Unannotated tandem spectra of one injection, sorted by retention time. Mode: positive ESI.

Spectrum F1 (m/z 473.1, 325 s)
mz | norm. int.
---: | ---:
409.2 | 100
473.1 | 83
410.2 | 19
293.0 | 13
249.6 | 12
443.2 | 11
372.7 | 10
356.9 | 10
223.9 | 10
412.8 | 9
448.2 | 9
140.6 | 9
307.0 | 9
311.2 | 9

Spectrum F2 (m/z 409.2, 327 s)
mz | norm. int.
---: | ---:
409.2 | 100
339.2 | 97
321.2 | 75
322.2 | 62
357.2 | 49
274.9 | 36
352.9 | 36
334.8 | 32
223.9 | 27
332.9 | 27
370.9 | 26
242.9 | 25
336.9 | 23
316.8 | 21

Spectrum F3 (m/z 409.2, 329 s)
mz | norm. int.
---: | ---:
409.2 | 100
339.2 | 98
321.2 | 90
357.2 | 41
322.2 | 32
370.9 | 28
224.9 | 26
340.2 | 23
340.2 | 21
334.9 | 21
274.9 | 20
352.9 | 20
387.0 | 19
177.6 | 18

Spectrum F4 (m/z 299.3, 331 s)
mz | norm. int.
---: | ---:
282.3 | 100
212.9 | 38
230.9 | 23
258.2 | 16
228.8 | 16
89.7 | 16
246.9 | 16
262.9 | 15
167.0 | 14
185.9 | 14
77.1 | 13
185.1 | 13
110.1 | 13
154.0 | 13

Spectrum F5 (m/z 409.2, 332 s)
mz | norm. int.
---: | ---:
409.2 | 100
321.2 | 42
339.2 | 37
322.2 | 26
352.9 | 24
334.9 | 22
370.9 | 20
274.9 | 18
357.2 | 14
341.2 | 14
260.9 | 14
215.1 | 13
350.9 | 13
340.2 | 12

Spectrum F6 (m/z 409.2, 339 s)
mz | norm. int.
---: | ---:
409.2 | 100
339.2 | 69
322.2 | 32
340.2 | 29
357.2 | 27
368.9 | 25
321.2 | 21
350.9 | 19
370.9 | 16
334.8 | 16
316.8 | 14
395.8 | 12
352.9 | 12
291.1 | 11

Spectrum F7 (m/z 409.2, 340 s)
mz | norm. int.
---: | ---:
409.2 | 100
339.2 | 77
321.2 | 70
357.2 | 22
352.9 | 21
334.8 | 21
340.2 | 20
292.9 | 18
314.9 | 14
370.9 | 14
242.9 | 12
274.9 | 12
176.4 | 12
206.9 | 12

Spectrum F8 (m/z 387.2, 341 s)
mz | norm. int.
---: | ---:
175.0 | 100
331.1 | 23
231.1 | 19
282.9 | 10
249.9 | 9
275.1 | 9
176.0 | 8
68.0 | 8
227.0 | 8
177.0 | 7
345.2 | 7
215.1 | 7
321.2 | 7
247.2 | 7

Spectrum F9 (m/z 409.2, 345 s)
mz | norm. int.
---: | ---:
409.2 | 100
339.2 | 92
321.2 | 65
316.8 | 42
357.2 | 33
352.9 | 31
370.9 | 31
332.9 | 29
340.2 | 27
303.4 | 26
307.6 | 24
150.1 | 23
334.9 | 23
300.1 | 22

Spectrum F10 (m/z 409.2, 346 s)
mz | norm. int.
---: | ---:
409.2 | 100
321.2 | 44
339.2 | 44
334.9 | 24
370.9 | 24
340.2 | 21
316.8 | 17
292.9 | 15
322.2 | 14
352.9 | 13
332.9 | 12
53.7 | 10
323.6 | 10
270.5 | 10

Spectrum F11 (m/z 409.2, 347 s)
mz | norm. int.
---: | ---:
409.2 | 100
339.2 | 26
321.2 | 22
334.9 | 14
316.8 | 14
340.2 | 13
357.2 | 10
343.2 | 10
358.2 | 10
314.8 | 8
370.9 | 7
322.2 | 7
367.1 | 7
409.2 | 7

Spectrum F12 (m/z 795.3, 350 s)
mz | norm. int.
---: | ---:
409.2 | 100
410.2 | 28
411.2 | 12
484.3 | 10
547.2 | 9
607.0 | 9
618.3 | 9
217.0 | 9
406.1 | 9
789.9 | 8
459.8 | 8
537.8 | 8
706.9 | 8
501.3 | 8

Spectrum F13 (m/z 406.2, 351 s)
mz | norm. int.
---: | ---:
331.1 | 100
339.2 | 94
321.2 | 50
387.2 | 31
340.2 | 26
357.2 | 23
320.9 | 18
385.6 | 17
241.9 | 16
340.1 | 15
208.9 | 15
355.0 | 14
406.2 | 14
267.6 | 14

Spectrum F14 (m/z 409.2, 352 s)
mz | norm. int.
---: | ---:
339.2 | 100
321.2 | 63
409.2 | 61
357.2 | 45
352.9 | 40
340.2 | 29
336.9 | 28
292.9 | 25
334.9 | 24
370.9 | 21
405.0 | 20
322.2 | 19
368.9 | 19
316.8 | 18

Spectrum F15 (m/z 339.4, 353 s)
mz | norm. int.
---: | ---:
322.3 | 100
323.3 | 43
339.2 | 27
296.9 | 21
321.2 | 18
224.9 | 16
292.9 | 16
96.6 | 14
256.3 | 13
176.9 | 13
276.9 | 12
297.9 | 12
252.0 | 11
313.2 | 11

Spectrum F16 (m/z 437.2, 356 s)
mz | norm. int.
---: | ---:
437.2 | 100
303.1 | 11
360.8 | 8
403.2 | 8
335.1 | 7
261.9 | 7
339.2 | 6
150.1 | 6
332.4 | 6
291.9 | 6
344.8 | 6
343.5 | 6
270.8 | 6
295.6 | 6

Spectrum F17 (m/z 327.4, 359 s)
mz | norm. int.
---: | ---:
310.3 | 100
311.3 | 21
57.7 | 17
167.2 | 14
193.0 | 14
72.0 | 13
186.9 | 13
151.6 | 12
206.1 | 12
237.1 | 12
109.1 | 12
123.5 | 12
126.8 | 12
294.9 | 12

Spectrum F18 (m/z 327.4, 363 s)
mz | norm. int.
---: | ---:
310.3 | 100
311.3 | 25
312.3 | 25
195.9 | 22
221.9 | 21
167.1 | 20
213.8 | 19
78.6 | 19
240.0 | 17
322.9 | 17
250.9 | 17
268.9 | 17
155.5 | 17
196.9 | 17

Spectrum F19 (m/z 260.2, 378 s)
mz | norm. int.
---: | ---:
175.1 | 100
260.2 | 79
176.1 | 30
234.9 | 26
236.9 | 25
188.1 | 22
216.9 | 21
252.9 | 15
200.9 | 13
217.9 | 12
198.9 | 11
147.1 | 10
189.1 | 10
130.1 | 10

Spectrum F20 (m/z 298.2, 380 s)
mz | norm. int.
---: | ---:
298.2 | 100
159.1 | 55
172.1 | 36
160.1 | 25
260.9 | 23
184.1 | 23
185.1 | 19
212.9 | 19
196.1 | 19
145.0 | 17
269.9 | 16
158.1 | 16
162.0 | 16
158.9 | 15

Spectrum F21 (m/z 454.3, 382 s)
mz | norm. int.
---: | ---:
313.3 | 100
314.3 | 20
370.9 | 13
326.7 | 13
218.9 | 12
335.1 | 12
417.4 | 12
331.2 | 11
356.9 | 11
328.8 | 11
349.2 | 11
319.0 | 11
142.4 | 11
233.3 | 11

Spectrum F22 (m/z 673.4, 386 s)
mz | norm. int.
---: | ---:
673.4 | 100
381.2 | 66
527.3 | 24
503.2 | 23
120.1 | 13
90.4 | 13
349.1 | 13
525.3 | 13
666.3 | 13
211.1 | 12
338.1 | 11
673.2 | 11
342.4 | 11
506.4 | 11

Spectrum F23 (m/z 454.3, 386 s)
mz | norm. int.
---: | ---:
313.3 | 100
314.3 | 42
367.2 | 23
282.3 | 21
99.0 | 19
155.0 | 13
428.8 | 13
142.6 | 12
322.9 | 12
242.3 | 11
416.8 | 11
430.9 | 11
173.0 | 11
316.3 | 11

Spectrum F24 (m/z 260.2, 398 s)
mz | norm. int.
---: | ---:
175.1 | 100
260.2 | 61
176.1 | 39
198.9 | 30
189.1 | 26
236.9 | 26
201.9 | 17
188.1 | 15
234.9 | 14
200.9 | 14
186.1 | 13
147.1 | 12
220.9 | 12
217.9 | 10

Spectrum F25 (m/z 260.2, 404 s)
mz | norm. int.
---: | ---:
175.1 | 100
260.2 | 62
236.9 | 28
200.9 | 25
218.9 | 25
147.1 | 23
198.9 | 10
188.1 | 9
176.1 | 9
74.3 | 8
98.3 | 8
159.1 | 8
189.1 | 7
254.9 | 7

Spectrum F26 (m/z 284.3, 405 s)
mz | norm. int.
---: | ---:
284.3 | 100
175.1 | 10
186.1 | 9
174.1 | 9
146.1 | 7
198.1 | 7
234.9 | 5
284.2 | 5
284.3 | 5
119.1 | 5
270.4 | 5
170.1 | 5
63.0 | 5
194.9 | 5

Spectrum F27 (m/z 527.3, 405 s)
mz | norm. int.
---: | ---:
527.3 | 100
381.3 | 75
211.1 | 62
357.2 | 35
358.2 | 21
318.9 | 16
441.6 | 15
246.8 | 15
147.8 | 14
490.3 | 14
274.7 | 14
382.3 | 14
515.9 | 13
369.8 | 13

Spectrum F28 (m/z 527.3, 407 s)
mz | norm. int.
---: | ---:
527.3 | 100
357.2 | 68
381.3 | 43
211.1 | 27
380.2 | 18
385.4 | 18
383.2 | 17
305.2 | 14
422.5 | 14
175.0 | 13
272.2 | 13
402.8 | 13
280.1 | 12
313.3 | 12

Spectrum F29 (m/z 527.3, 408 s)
mz | norm. int.
---: | ---:
527.3 | 100
211.1 | 52
381.2 | 43
357.2 | 39
358.2 | 36
525.3 | 18
112.1 | 13
253.2 | 13
301.1 | 12
438.1 | 12
259.0 | 12
268.3 | 12
345.2 | 12
368.9 | 12

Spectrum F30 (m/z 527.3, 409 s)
mz | norm. int.
---: | ---:
527.3 | 100
381.3 | 56
357.2 | 45
211.1 | 44
382.3 | 17
358.2 | 17
187.1 | 14
447.7 | 12
471.8 | 10
488.8 | 10
231.1 | 9
234.9 | 9
358.2 | 9
412.3 | 9

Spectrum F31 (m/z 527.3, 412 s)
mz | norm. int.
---: | ---:
527.3 | 100
381.3 | 52
211.1 | 48
357.2 | 37
382.2 | 21
169.0 | 18
358.2 | 17
383.3 | 11
232.6 | 10
174.0 | 9
166.5 | 9
401.2 | 9
140.0 | 9
459.8 | 8

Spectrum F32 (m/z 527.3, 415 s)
mz | norm. int.
---: | ---:
527.3 | 100
381.3 | 61
357.2 | 57
211.1 | 25
382.3 | 19
358.2 | 14
383.3 | 10
455.5 | 8
212.1 | 8
419.9 | 8
444.3 | 7
336.5 | 7
169.0 | 7
351.1 | 7

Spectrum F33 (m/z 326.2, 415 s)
mz | norm. int.
---: | ---:
326.2 | 100
172.1 | 49
324.2 | 23
198.1 | 20
184.1 | 18
159.1 | 16
173.1 | 11
185.1 | 11
199.1 | 10
186.1 | 10
291.9 | 8
218.9 | 7
296.2 | 7
131.5 | 7

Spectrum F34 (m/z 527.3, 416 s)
mz | norm. int.
---: | ---:
527.3 | 100
381.2 | 50
357.2 | 47
211.1 | 27
382.3 | 15
187.1 | 13
169.0 | 12
358.2 | 11
316.2 | 8
329.6 | 8
281.2 | 7
283.2 | 7
400.2 | 7
129.9 | 7

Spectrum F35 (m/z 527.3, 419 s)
mz | norm. int.
---: | ---:
527.3 | 100
381.3 | 71
357.2 | 39
211.1 | 26
382.3 | 16
169.0 | 14
386.5 | 8
260.2 | 8
367.4 | 8
326.8 | 8
470.7 | 7
214.1 | 7
320.6 | 7
349.8 | 7

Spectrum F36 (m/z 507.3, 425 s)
mz | norm. int.
---: | ---:
507.3 | 100
135.1 | 14
201.9 | 12
325.2 | 11
359.0 | 9
320.8 | 9
345.0 | 9
381.8 | 9
336.9 | 8
448.8 | 8
487.6 | 8
433.3 | 8
452.3 | 8
171.1 | 8

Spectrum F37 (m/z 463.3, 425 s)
mz | norm. int.
---: | ---:
463.3 | 100
428.8 | 8
337.1 | 7
379.1 | 6
203.9 | 6
391.1 | 6
368.2 | 6
167.0 | 5
274.2 | 5
357.8 | 5
164.5 | 5
139.7 | 5
290.9 | 5
365.1 | 5

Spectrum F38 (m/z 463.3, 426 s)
mz | norm. int.
---: | ---:
463.3 | 100
232.9 | 13
287.0 | 11
113.0 | 11
293.5 | 11
325.2 | 11
365.1 | 11
347.8 | 10
445.8 | 10
460.3 | 10
265.0 | 10
269.0 | 10
383.2 | 9
292.9 | 9

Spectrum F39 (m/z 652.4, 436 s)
mz | norm. int.
---: | ---:
511.4 | 100
512.4 | 32
184.1 | 27
199.1 | 27
406.9 | 19
429.8 | 19
513.4 | 19
388.9 | 17
561.3 | 17
140.3 | 16
491.8 | 16
47.9 | 16
350.9 | 16
397.8 | 16

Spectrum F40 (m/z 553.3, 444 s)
mz | norm. int.
---: | ---:
553.3 | 100
407.3 | 49
211.1 | 40
357.2 | 38
408.3 | 16
358.2 | 12
169.0 | 11
409.3 | 11
359.2 | 7
271.7 | 7
553.2 | 7
553.6 | 7
553.2 | 7
436.8 | 6

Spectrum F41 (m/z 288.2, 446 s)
mz | norm. int.
---: | ---:
288.2 | 100
175.1 | 54
188.1 | 31
186.1 | 19
286.2 | 13
194.9 | 11
116.6 | 10
148.7 | 9
197.4 | 8
202.7 | 8
240.9 | 8
122.6 | 8
68.6 | 8
210.7 | 7

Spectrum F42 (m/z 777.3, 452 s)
mz | norm. int.
---: | ---:
421.0 | 100
422.0 | 33
423.0 | 32
439.0 | 29
463.1 | 27
464.1 | 25
406.0 | 14
405.0 | 13
76.6 | 11
153.1 | 11
139.7 | 10
311.3 | 9
457.0 | 9
167.1 | 9

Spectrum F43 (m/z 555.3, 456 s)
mz | norm. int.
---: | ---:
555.3 | 100
409.3 | 75
211.1 | 33
410.3 | 23
239.2 | 20
411.2 | 20
240.2 | 17
385.2 | 16
335.4 | 15
187.1 | 14
280.8 | 14
357.2 | 14
260.2 | 14
198.1 | 13

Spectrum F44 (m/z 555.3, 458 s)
mz | norm. int.
---: | ---:
555.3 | 100
409.3 | 79
385.2 | 35
357.2 | 29
358.2 | 28
211.1 | 25
232.1 | 18
411.8 | 16
395.8 | 16
451.8 | 16
212.1 | 15
401.5 | 14
480.7 | 14
131.8 | 13

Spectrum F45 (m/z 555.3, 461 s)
mz | norm. int.
---: | ---:
555.3 | 100
409.3 | 61
211.1 | 40
357.2 | 24
212.1 | 20
385.2 | 14
239.2 | 14
181.0 | 10
332.1 | 9
332.0 | 8
361.1 | 8
380.7 | 8
70.9 | 8
169.0 | 8

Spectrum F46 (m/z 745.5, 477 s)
mz | norm. int.
---: | ---:
415.2 | 100
369.2 | 27
433.2 | 25
387.2 | 19
313.2 | 17
625.5 | 16
416.2 | 14
331.2 | 10
413.3 | 9
626.5 | 8
607.4 | 8
388.2 | 7
295.2 | 7
419.2 | 7

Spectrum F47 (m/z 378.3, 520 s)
mz | norm. int.
---: | ---:
245.2 | 100
341.2 | 87
112.0 | 70
323.2 | 52
254.2 | 40
378.3 | 39
223.0 | 36
245.7 | 34
131.0 | 26
267.3 | 24
359.2 | 24
111.1 | 20
109.1 | 17
341.3 | 17

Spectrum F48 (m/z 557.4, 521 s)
mz | norm. int.
---: | ---:
378.3 | 100
378.8 | 62
379.3 | 13
288.9 | 7
557.4 | 7
175.6 | 7
176.6 | 6
286.2 | 6
518.4 | 6
517.3 | 6
194.1 | 5
378.4 | 5
458.4 | 5
341.3 | 5

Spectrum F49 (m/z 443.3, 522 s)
mz | norm. int.
---: | ---:
341.2 | 100
359.2 | 49
323.2 | 46
441.3 | 18
325.2 | 11
110.1 | 11
234.8 | 10
373.2 | 10
267.4 | 10
382.1 | 9
229.8 | 9
326.2 | 9
149.5 | 9
177.0 | 9

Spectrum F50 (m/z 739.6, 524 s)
mz | norm. int.
---: | ---:
381.3 | 100
382.3 | 42
385.2 | 27
383.3 | 17
708.4 | 16
190.9 | 10
737.0 | 10
656.1 | 10
251.6 | 9
378.8 | 9
530.8 | 9
400.2 | 9
239.6 | 8
427.8 | 8

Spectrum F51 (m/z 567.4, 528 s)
mz | norm. int.
---: | ---:
277.2 | 100
327.2 | 48
279.2 | 34
226.9 | 33
329.2 | 32
313.2 | 27
278.2 | 17
567.4 | 14
328.2 | 14
430.7 | 14
203.6 | 14
565.1 | 12
448.8 | 12
120.3 | 12

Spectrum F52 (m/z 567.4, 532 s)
mz | norm. int.
---: | ---:
277.2 | 100
327.2 | 57
278.2 | 18
280.2 | 13
279.2 | 12
313.2 | 9
329.2 | 8
159.0 | 8
567.4 | 8
326.1 | 8
226.9 | 7
529.6 | 7
322.9 | 6
331.2 | 6

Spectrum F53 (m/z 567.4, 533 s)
mz | norm. int.
---: | ---:
277.2 | 100
327.2 | 67
278.2 | 22
329.2 | 15
390.8 | 11
328.2 | 10
279.2 | 10
226.9 | 8
280.2 | 6
58.1 | 5
277.2 | 5
247.1 | 5
188.5 | 5
84.7 | 5

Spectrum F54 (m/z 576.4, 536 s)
mz | norm. int.
---: | ---:
576.4 | 100
146.2 | 13
574.5 | 13
232.1 | 9
573.4 | 9
254.1 | 9
546.3 | 8
470.4 | 8
323.1 | 8
574.9 | 8
191.7 | 7
552.4 | 7
221.1 | 7
292.9 | 7

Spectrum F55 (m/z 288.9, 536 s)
mz | norm. int.
---: | ---:
287.2 | 100
289.2 | 100
286.2 | 76
289.2 | 48
120.2 | 39
160.3 | 39
205.5 | 37
176.1 | 34
268.9 | 33
184.8 | 32
68.7 | 32
183.1 | 31
223.3 | 31
228.6 | 31

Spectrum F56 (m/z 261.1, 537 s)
mz | norm. int.
---: | ---:
175.1 | 100
188.1 | 70
261.1 | 28
147.1 | 25
167.0 | 24
261.2 | 24
83.1 | 19
247.1 | 18
59.8 | 18
225.6 | 18
175.0 | 17
155.0 | 17
45.3 | 17
174.1 | 16

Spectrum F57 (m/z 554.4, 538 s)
mz | norm. int.
---: | ---:
554.4 | 100
552.3 | 14
188.1 | 12
551.3 | 12
161.1 | 11
554.2 | 9
551.4 | 8
166.1 | 8
434.3 | 8
232.1 | 8
487.0 | 7
133.2 | 7
325.2 | 7
552.8 | 7

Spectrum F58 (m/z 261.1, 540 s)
mz | norm. int.
---: | ---:
175.1 | 100
176.1 | 25
261.1 | 23
146.1 | 21
85.1 | 16
188.1 | 15
121.9 | 14
261.2 | 14
102.5 | 14
115.3 | 14
131.5 | 14
46.2 | 13
81.7 | 13
147.1 | 13

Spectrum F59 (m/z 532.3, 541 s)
mz | norm. int.
---: | ---:
532.3 | 100
525.4 | 8
327.2 | 8
463.2 | 8
144.1 | 7
186.1 | 7
460.8 | 7
188.1 | 7
273.7 | 7
356.0 | 7
525.3 | 6
276.2 | 6
459.1 | 6
245.2 | 6

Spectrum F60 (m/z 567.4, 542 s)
mz | norm. int.
---: | ---:
277.2 | 100
327.2 | 49
226.9 | 25
279.2 | 22
532.3 | 21
278.2 | 16
159.0 | 14
390.9 | 11
208.5 | 9
328.1 | 9
200.8 | 9
313.2 | 8
137.0 | 8
533.3 | 8

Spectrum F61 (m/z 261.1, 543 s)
mz | norm. int.
---: | ---:
175.1 | 100
147.1 | 29
189.1 | 28
261.2 | 28
188.1 | 25
158.3 | 22
261.1 | 21
118.9 | 20
246.1 | 19
64.6 | 18
66.8 | 17
98.2 | 17
157.8 | 16
62.0 | 16

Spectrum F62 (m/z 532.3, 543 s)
mz | norm. int.
---: | ---:
532.3 | 100
327.2 | 28
282.1 | 20
354.1 | 19
383.1 | 17
443.3 | 17
229.1 | 17
359.2 | 17
320.9 | 15
495.3 | 15
389.0 | 15
256.2 | 15
316.2 | 15
371.7 | 14

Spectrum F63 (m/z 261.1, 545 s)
mz | norm. int.
---: | ---:
175.1 | 100
188.1 | 26
176.1 | 25
261.2 | 25
261.1 | 17
147.1 | 16
146.1 | 16
202.1 | 15
189.1 | 13
104.0 | 12
162.0 | 11
159.1 | 10
129.1 | 10
68.3 | 9

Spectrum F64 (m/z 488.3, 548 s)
mz | norm. int.
---: | ---:
488.3 | 100
359.2 | 24
342.2 | 20
360.2 | 16
483.5 | 14
347.0 | 13
449.8 | 12
418.9 | 12
455.4 | 12
450.5 | 12
209.1 | 11
322.2 | 11
331.3 | 11
261.1 | 11

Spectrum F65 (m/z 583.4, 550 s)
mz | norm. int.
---: | ---:
583.3 | 100
308.9 | 10
226.9 | 9
301.2 | 9
379.2 | 9
242.9 | 8
482.7 | 8
190.7 | 8
401.2 | 8
343.1 | 8
417.2 | 8
72.1 | 7
302.9 | 7
475.7 | 7

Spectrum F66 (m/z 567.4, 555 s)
mz | norm. int.
---: | ---:
277.2 | 100
226.9 | 77
279.2 | 50
278.2 | 38
159.0 | 33
313.2 | 25
329.2 | 21
198.1 | 16
248.1 | 16
227.1 | 16
264.1 | 16
297.2 | 16
234.8 | 15
565.3 | 15

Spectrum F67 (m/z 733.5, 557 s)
mz | norm. int.
---: | ---:
733.5 | 100
591.5 | 15
589.5 | 13
413.3 | 12
592.5 | 11
731.4 | 8
172.6 | 7
184.1 | 7
311.2 | 6
478.6 | 6
315.3 | 6
393.3 | 6
517.1 | 6
112.1 | 6

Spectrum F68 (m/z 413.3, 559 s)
mz | norm. int.
---: | ---:
189.0 | 100
301.1 | 40
413.3 | 26
117.9 | 18
402.8 | 16
130.1 | 15
303.1 | 15
371.2 | 15
125.9 | 15
76.9 | 14
174.0 | 14
356.8 | 14
171.0 | 13
210.9 | 13

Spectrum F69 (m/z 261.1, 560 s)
mz | norm. int.
---: | ---:
175.1 | 100
261.1 | 32
147.1 | 24
261.2 | 22
177.1 | 19
176.9 | 18
176.1 | 18
59.8 | 17
233.9 | 17
95.7 | 17
188.1 | 16
49.0 | 16
226.8 | 15
248.1 | 15

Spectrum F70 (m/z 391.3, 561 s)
mz | norm. int.
---: | ---:
149.0 | 100
279.1 | 40
116.8 | 23
249.1 | 16
203.1 | 16
150.0 | 16
221.2 | 15
207.1 | 14
184.9 | 13
222.9 | 13
59.7 | 13
83.7 | 13
350.5 | 13
338.2 | 12

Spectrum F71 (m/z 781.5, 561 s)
mz | norm. int.
---: | ---:
413.3 | 100
391.3 | 81
414.3 | 30
392.3 | 18
393.3 | 14
421.0 | 7
779.1 | 7
281.9 | 7
736.4 | 6
200.6 | 6
682.4 | 6
750.5 | 6
573.8 | 5
189.0 | 5

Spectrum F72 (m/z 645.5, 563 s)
mz | norm. int.
---: | ---:
645.5 | 100
227.1 | 12
184.7 | 11
370.9 | 11
157.1 | 10
420.8 | 10
642.7 | 10
479.0 | 9
451.9 | 9
216.9 | 9
518.8 | 9
509.8 | 9
645.4 | 9
391.3 | 8

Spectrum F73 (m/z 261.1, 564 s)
mz | norm. int.
---: | ---:
175.1 | 100
188.1 | 29
261.2 | 25
147.1 | 23
246.1 | 22
130.1 | 18
203.8 | 18
177.1 | 17
146.1 | 16
248.1 | 16
209.1 | 16
183.1 | 15
120.1 | 15
179.0 | 14

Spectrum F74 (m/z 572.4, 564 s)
mz | norm. int.
---: | ---:
572.4 | 100
266.1 | 35
248.1 | 33
460.3 | 24
512.4 | 22
342.9 | 15
400.2 | 14
249.1 | 13
313.2 | 11
230.1 | 11
390.8 | 10
202.1 | 10
461.3 | 10
348.1 | 9

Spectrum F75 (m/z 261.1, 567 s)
mz | norm. int.
---: | ---:
175.1 | 100
261.1 | 80
261.2 | 29
170.1 | 22
154.0 | 21
55.5 | 20
259.2 | 20
204.1 | 19
205.0 | 19
147.1 | 18
248.1 | 17
74.6 | 16
188.1 | 16
89.4 | 15

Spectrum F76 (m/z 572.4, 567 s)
mz | norm. int.
---: | ---:
572.4 | 100
266.1 | 72
460.3 | 62
390.8 | 40
400.2 | 38
512.4 | 35
67.0 | 34
279.2 | 28
149.6 | 22
226.9 | 22
171.1 | 21
513.4 | 21
238.2 | 21
329.2 | 20

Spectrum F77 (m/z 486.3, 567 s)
mz | norm. int.
---: | ---:
486.3 | 100
374.2 | 86
217.1 | 28
262.1 | 27
375.2 | 24
240.9 | 23
376.3 | 18
232.5 | 17
376.2 | 16
479.9 | 16
352.2 | 16
368.1 | 15
262.9 | 14
484.2 | 14

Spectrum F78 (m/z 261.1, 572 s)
mz | norm. int.
---: | ---:
175.1 | 100
261.2 | 45
261.1 | 43
245.1 | 34
188.1 | 32
176.1 | 25
62.0 | 22
125.3 | 20
235.9 | 19
124.1 | 19
54.2 | 18
257.2 | 18
131.1 | 18
163.0 | 17

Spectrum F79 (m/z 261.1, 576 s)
mz | norm. int.
---: | ---:
175.1 | 100
188.1 | 26
147.1 | 25
176.1 | 21
261.2 | 17
146.1 | 17
245.1 | 17
46.5 | 16
189.1 | 15
214.2 | 15
86.5 | 14
247.4 | 14
67.0 | 13
147.3 | 13

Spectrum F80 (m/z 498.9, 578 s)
mz | norm. int.
---: | ---:
159.0 | 100
226.9 | 55
145.0 | 10
322.9 | 10
496.3 | 9
95.1 | 9
222.9 | 8
496.3 | 8
389.2 | 8
143.1 | 8
209.1 | 8
241.0 | 8
479.3 | 8
233.1 | 7

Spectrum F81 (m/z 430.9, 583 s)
mz | norm. int.
---: | ---:
159.0 | 100
226.9 | 25
226.0 | 17
293.0 | 17
115.7 | 16
45.0 | 16
300.9 | 16
138.9 | 15
227.1 | 15
215.4 | 14
143.5 | 13
100.6 | 13
311.3 | 13
137.3 | 12

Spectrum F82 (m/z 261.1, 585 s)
mz | norm. int.
---: | ---:
175.1 | 100
261.2 | 40
261.1 | 36
176.1 | 28
188.1 | 27
147.1 | 26
248.1 | 19
83.3 | 19
200.1 | 18
188.6 | 15
187.0 | 15
246.1 | 15
87.3 | 15
122.7 | 15

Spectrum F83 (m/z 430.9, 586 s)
mz | norm. int.
---: | ---:
159.0 | 100
226.9 | 40
77.2 | 19
431.2 | 18
109.1 | 17
48.2 | 17
171.1 | 17
94.1 | 17
431.3 | 17
202.5 | 16
103.8 | 16
431.2 | 16
138.8 | 15
429.3 | 15

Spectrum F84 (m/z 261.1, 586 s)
mz | norm. int.
---: | ---:
175.1 | 100
176.1 | 48
261.1 | 46
261.2 | 27
188.1 | 26
107.1 | 23
71.5 | 19
120.0 | 18
229.1 | 17
49.4 | 16
257.3 | 16
133.0 | 16
141.6 | 16
174.1 | 16

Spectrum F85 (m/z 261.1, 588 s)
mz | norm. int.
---: | ---:
175.1 | 100
188.1 | 32
147.1 | 31
261.1 | 31
176.1 | 30
97.4 | 15
152.2 | 15
144.0 | 14
146.1 | 14
48.6 | 14
104.0 | 14
203.5 | 14
174.0 | 13
131.9 | 13

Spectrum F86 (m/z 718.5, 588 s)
mz | norm. int.
---: | ---:
577.5 | 100
578.5 | 52
579.5 | 15
239.2 | 9
217.1 | 8
672.4 | 7
121.0 | 6
574.5 | 6
551.5 | 6
164.0 | 5
226.9 | 4
525.3 | 4
575.5 | 4
99.1 | 4

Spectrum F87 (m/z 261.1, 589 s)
mz | norm. int.
---: | ---:
175.1 | 100
261.1 | 30
147.1 | 26
188.1 | 23
199.7 | 18
62.3 | 16
175.0 | 15
162.9 | 14
189.1 | 14
250.1 | 14
114.6 | 14
146.1 | 13
67.6 | 13
176.1 | 12

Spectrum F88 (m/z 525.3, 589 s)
mz | norm. int.
---: | ---:
285.1 | 100
313.2 | 82
525.3 | 48
314.2 | 23
287.1 | 18
286.1 | 15
167.1 | 15
235.2 | 14
183.0 | 14
227.0 | 13
174.9 | 13
134.5 | 12
252.9 | 12
96.2 | 12

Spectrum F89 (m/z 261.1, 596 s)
mz | norm. int.
---: | ---:
175.1 | 100
261.1 | 54
147.1 | 23
245.1 | 21
104.1 | 15
237.0 | 15
181.2 | 13
188.1 | 13
244.1 | 13
261.1 | 13
174.5 | 13
177.1 | 13
261.2 | 13
214.2 | 12

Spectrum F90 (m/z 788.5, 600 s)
mz | norm. int.
---: | ---:
530.3 | 100
164.0 | 65
374.2 | 46
533.4 | 46
786.5 | 43
334.1 | 42
517.4 | 41
531.3 | 39
458.3 | 38
614.4 | 36
262.0 | 36
640.4 | 33
226.9 | 30
518.4 | 28

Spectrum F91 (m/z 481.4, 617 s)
mz | norm. int.
---: | ---:
481.4 | 100
263.2 | 38
313.2 | 24
312.2 | 17
322.9 | 15
481.4 | 14
370.1 | 14
147.0 | 13
314.2 | 13
169.2 | 12
273.1 | 11
479.3 | 10
144.4 | 10
308.4 | 10

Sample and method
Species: Pseudomonas aeruginosa
Mass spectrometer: maXis
Sample: extract: crude extract; method: maXis; strain: clinical isolate
Study: Pseudomonas aeruginosa clinic isolates crude extraction Dataset
Accession: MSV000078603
